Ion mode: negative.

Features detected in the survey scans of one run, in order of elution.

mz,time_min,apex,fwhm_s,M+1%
118.988,0.08,7.7e0,4,-
335.783,0.08,3.0e0,4,-
429.806,0.08,6.1e0,3,-
210.935,0.09,6.1e0,4,-
163.925,0.09,3.1e0,4,-
387.789,0.09,3.0e0,5,-
114.949,0.10,3.0e0,4,-
116.922,0.11,1.3e1,5,-
164.893,0.11,5.1e0,5,-
116.940,0.12,5.9e0,6,-
216.864,0.12,2.0e0,4,-
206.972,0.13,2.4e1,7,-
183.014,0.14,1.9e1,11,-
190.929,0.14,1.4e1,4,-
104.933,0.15,2.0e0,4,-
102.946,0.18,2.3e1,5,-
190.925,0.18,1.9e1,8,-
130.888,0.18,3.0e0,4,-
162.981,0.19,1.8e1,14,-
100.926,0.20,4.1e0,7,-
182.889,0.20,3.0e0,6,-
173.871,0.21,1.1e1,7,-
101.944,0.22,3.0e0,6,-
142.898,0.22,2.0e0,7,-
102.951,0.23,2.3e1,4,-
147.901,0.23,3.0e0,7,-
134.863,0.24,5.1e0,5,-
138.009,0.25,3.0e0,4,-
379.768,0.25,3.0e0,3,-
334.795,0.25,2.0e0,5,-
118.995,0.25,1.1e1,3,-
206.975,0.26,2.0e1,5,-
270.857,0.27,4.1e0,6,-
105.934,0.27,3.0e0,4,-
570.688,0.28,2.0e0,3,-
206.921,0.29,2.0e0,6,-
103.919,0.30,1.3e1,11,-
137.010,0.31,4.7e1,5,-
162.893,0.32,8.2e0,4,-
178.844,0.32,6.1e0,4,-
141.933,0.32,2.0e0,3,-
101.942,0.33,3.0e0,3,-
115.914,0.34,2.0e0,4,-
178.974,0.35,1.1e1,5,-
178.979,0.36,1.5e1,5,-
164.901,0.36,4.1e0,5,-
116.926,0.36,1.5e1,14,-
217.864,0.36,9.4e0,5,-
112.983,0.36,5.1e0,3,-
151.908,0.36,2.1e0,5,-
190.930,0.37,1.7e1,6,-
183.010,0.38,2.0e1,5,-
134.988,0.38,1.5e1,10,-
118.991,0.39,1.2e1,8,-
352.843,0.39,7.1e0,2,-
173.867,0.40,1.1e1,4,-
145.925,0.41,6.1e0,5,-
146.937,0.41,1.4e1,7,-
190.923,0.42,1.9e1,6,-
652.643,0.42,2.0e0,5,-
145.933,0.44,9.3e0,3,-
162.981,0.46,1.1e1,3,-
306.846,0.48,2.0e0,4,-
352.844,0.49,6.1e0,5,-
114.948,0.49,4.1e0,4,-
173.872,0.51,1.1e1,9,-
145.926,0.52,7.1e0,4,-
132.870,0.52,3.0e0,4,-
137.007,0.52,4.9e1,23,-
183.010,0.53,1.3e1,4,-
229.010,0.53,6.1e0,9,-
115.918,0.54,4.1e0,8,-
217.862,0.55,6.4e0,6,-
541.700,0.56,2.0e0,4,-
116.927,0.57,1.5e1,9,-
162.896,0.57,7.1e0,3,-
210.948,0.62,5.1e0,3,-
134.989,0.63,1.0e1,9,-
146.938,0.63,1.4e1,4,-
103.917,0.63,7.2e0,5,-
134.862,0.63,6.1e0,5,-
102.950,0.66,2.4e1,5,-
162.982,0.67,2.4e1,5,-
178.978,0.67,1.3e1,5,-
173.870,0.67,1.1e1,3,-
174.875,0.67,6.9e0,6,-
137.009,0.69,4.1e1,6,-
231.910,0.70,9.1e0,4,-
877.805,0.71,2.4e1,3,-
878.798,0.71,1.8e1,2,-
748.839,0.72,4.6e1,5,-
228.967,0.72,3.3e1,4,-
843.854,0.72,3.1e1,2,-
118.966,0.72,2.2e1,5,-
672.809,0.72,1.7e1,3,-
774.810,0.72,1.6e1,3,-
784.776,0.72,1.3e1,3,-
549.828,0.72,1.3e1,3,-
390.919,0.73,3.5e1,3,-
102.988,0.74,3.1e1,3,-
319.087,0.86,3.0e1,2,-
124.982,0.86,2.4e1,4,-
353.086,0.88,3.9e1,3,-
153.997,0.88,2.4e1,4,-
614.065,0.90,1.8e1,2,-
784.957,0.90,4.1e1,3,-
211.899,0.90,1.8e1,4,-
360.713,0.91,3.9e1,5,-
549.044,0.92,4.8e1,4,-
129.019,0.95,4.8e1,4,-
1140.155,0.95,3.8e1,4,-
101.025,0.95,2.8e1,3,-
149.042,0.96,4.1e1,3,-
577.010,0.96,3.3e1,3,-
576.008,0.96,2.9e1,5,-
137.005,0.98,3.4e1,7,-
700.960,0.99,3.0e1,6,-
1081.027,0.99,2.1e1,4,-
588.061,1.01,2.0e1,3,-
183.010,1.01,1.3e1,8,-
716.888,1.01,1.1e1,4,-
194.929,1.02,3.0e1,6,-
116.929,1.02,1.5e1,5,-
134.016,1.02,1.4e1,6,-
652.052,1.02,9.1e0,4,-
173.006,1.03,3.2e1,10,-
270.844,1.03,2.6e1,4,-
504.744,1.03,2.5e1,4,-
224.803,1.03,2.1e1,5,-
221.035,1.04,1.0e1,4,-
557.947,1.05,2.6e1,4,-
628.912,1.05,1.7e1,7,-
613.943,1.05,1.7e1,4,-
152.892,1.05,1.2e1,4,-
579.979,1.05,1.1e1,6,-
179.052,1.06,4.4e1,5,-
145.012,1.06,2.3e1,7,-
343.110,1.06,1.3e1,5,-
116.923,1.06,8.1e0,6,-
618.959,1.07,1.6e1,6,-
399.935,1.09,2.5e1,6,-
168.888,1.09,1.4e1,5,-
119.033,1.09,8.1e0,3,-
417.945,1.10,2.3e1,5,-
261.076,1.10,1.3e1,8,-
325.914,1.10,9.1e0,4,-
103.917,1.10,7.4e0,7,-
586.030,1.11,1.2e1,5,-
568.037,1.11,1.0e1,3,-
135.026,1.11,7.1e0,5,-
137.009,1.12,4.3e1,12,-
112.987,1.12,2.3e1,15,-
230.845,1.12,1.1e1,5,-
618.971,1.12,1.0e1,3,-
111.007,1.13,1.2e1,4,-
117.021,1.13,9.1e0,6,-
703.926,1.13,8.1e0,5,-
152.895,1.13,2.3e1,6,-
611.141,1.14,9.1e0,7,-
539.137,1.15,1.6e1,5,-
654.046,1.17,1.1e1,3,-
286.806,1.18,2.1e1,7,-
143.044,1.18,2.2e1,7,-
655.048,1.18,1.7e1,4,-
541.130,1.18,9.1e0,5,-
162.890,1.18,7.1e0,8,-
456.952,1.19,3.6e1,5,-
458.967,1.19,2.6e1,5,-
179.046,1.19,2.3e1,5,-
838.983,1.19,1.3e1,4,-
864.195,1.19,1.2e1,5,-
395.971,1.19,9.1e0,3,-
321.886,1.19,7.1e0,4,-
853.948,1.20,1.3e1,4,-
116.009,1.20,1.0e1,4,-
314.998,1.20,7.1e0,4,-
254.074,1.21,3.0e1,4,-
129.021,1.21,1.1e1,5,-
495.937,1.22,3.3e1,4,-
535.028,1.22,1.7e1,2,-
346.024,1.22,1.7e1,3,-
128.033,1.23,2.1e1,8,-
323.027,1.23,1.5e1,5,-
572.004,1.23,2.3e1,4,-
494.953,1.24,2.6e1,6,-
741.008,1.24,2.5e1,4,-
531.917,1.24,2.0e1,5,-
441.984,1.24,1.5e1,6,-
146.044,1.24,7.1e0,5,-
111.006,1.24,7.1e0,5,-
892.934,1.25,1.6e1,8,-
566.052,1.26,1.9e1,3,-
540.898,1.26,1.6e1,5,-
874.992,1.26,7.1e0,4,-
137.006,1.27,4.4e1,16,-
718.013,1.27,2.9e1,5,-
152.897,1.27,2.4e1,3,-
400.004,1.27,1.3e1,3,-
496.931,1.27,1.2e1,3,-
704.049,1.28,1.4e1,3,-
